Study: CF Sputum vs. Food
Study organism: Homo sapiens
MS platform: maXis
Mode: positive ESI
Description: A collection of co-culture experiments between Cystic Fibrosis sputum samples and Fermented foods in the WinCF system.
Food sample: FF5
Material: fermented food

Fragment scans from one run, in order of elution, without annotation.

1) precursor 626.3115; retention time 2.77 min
(226.1149,15)
(231.1161,22)
(258.1103,14)
(358.1876,19)
(373.1710,18)
(384.2158,22)
(430.2646,15)
(470.2227,100)
(527.2514,17)
(626.3130,19)

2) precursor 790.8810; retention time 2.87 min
(205.0914,25)
(414.6824,18)
(456.1197,19)
(492.9895,18)
(585.6216,18)
(588.1061,20)
(599.2363,19)
(639.3543,17)
(788.8538,20)
(790.8815,100)

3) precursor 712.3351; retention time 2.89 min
(248.1298,16)
(267.1233,16)
(286.1403,75)
(456.2084,100)
(457.2186,20)
(476.7205,17)
(533.6083,17)
(570.2770,20)
(631.3125,16)
(712.3370,24)

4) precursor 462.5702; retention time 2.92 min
(101.0723,38)
(110.0717,24)
(127.0862,46)
(129.0620,26)
(155.0804,36)
(254.1251,26)
(339.1540,26)
(381.7023,24)
(425.2198,31)
(442.2409,100)

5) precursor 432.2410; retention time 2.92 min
(110.0695,24)
(116.9898,20)
(120.0826,27)
(127.0856,62)
(155.0815,100)
(215.1366,28)
(241.1714,20)
(268.1280,30)
(297.1938,30)
(325.1887,44)

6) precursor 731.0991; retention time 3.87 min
(280.1301,11)
(297.0916,11)
(355.0620,24)
(356.0652,19)
(377.0453,100)
(377.0889,12)
(378.0453,33)
(379.0608,17)
(519.0059,11)
(621.8329,11)

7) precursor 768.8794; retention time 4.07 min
(120.0841,14)
(143.1241,14)
(217.0795,18)
(235.0904,100)
(299.2026,24)
(405.2028,15)
(552.2690,14)
(595.2840,14)
(595.3972,14)
(744.3445,15)

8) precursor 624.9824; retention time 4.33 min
(527.9988,17)
(536.8961,17)
(538.9066,23)
(605.9608,40)
(606.9619,19)
(607.9557,100)
(608.9612,58)
(609.9540,44)
(610.9504,20)
(624.9771,18)

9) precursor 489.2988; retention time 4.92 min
(93.0710,18)
(171.0736,19)
(227.1351,18)
(258.9186,21)
(261.2235,18)
(368.9101,19)
(413.2655,23)
(414.2688,23)
(470.2872,29)
(489.3028,100)

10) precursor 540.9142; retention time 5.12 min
(153.0007,27)
(210.0688,43)
(352.9472,100)
(354.9468,79)
(355.9476,18)
(379.0332,85)
(380.0345,29)
(381.0303,61)
(382.0310,33)
(540.9139,40)

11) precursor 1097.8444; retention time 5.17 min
(538.9149,40)
(539.9166,16)
(540.9138,100)
(541.9158,22)
(542.9117,41)
(543.9136,5)
(560.8970,20)
(561.8977,3)
(562.8981,15)

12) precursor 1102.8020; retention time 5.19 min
(540.9153,63)
(541.9194,30)
(542.9106,83)
(543.9175,22)
(560.8990,48)
(561.9014,11)
(562.8973,100)
(563.9025,17)
(564.8959,45)
(565.8989,23)
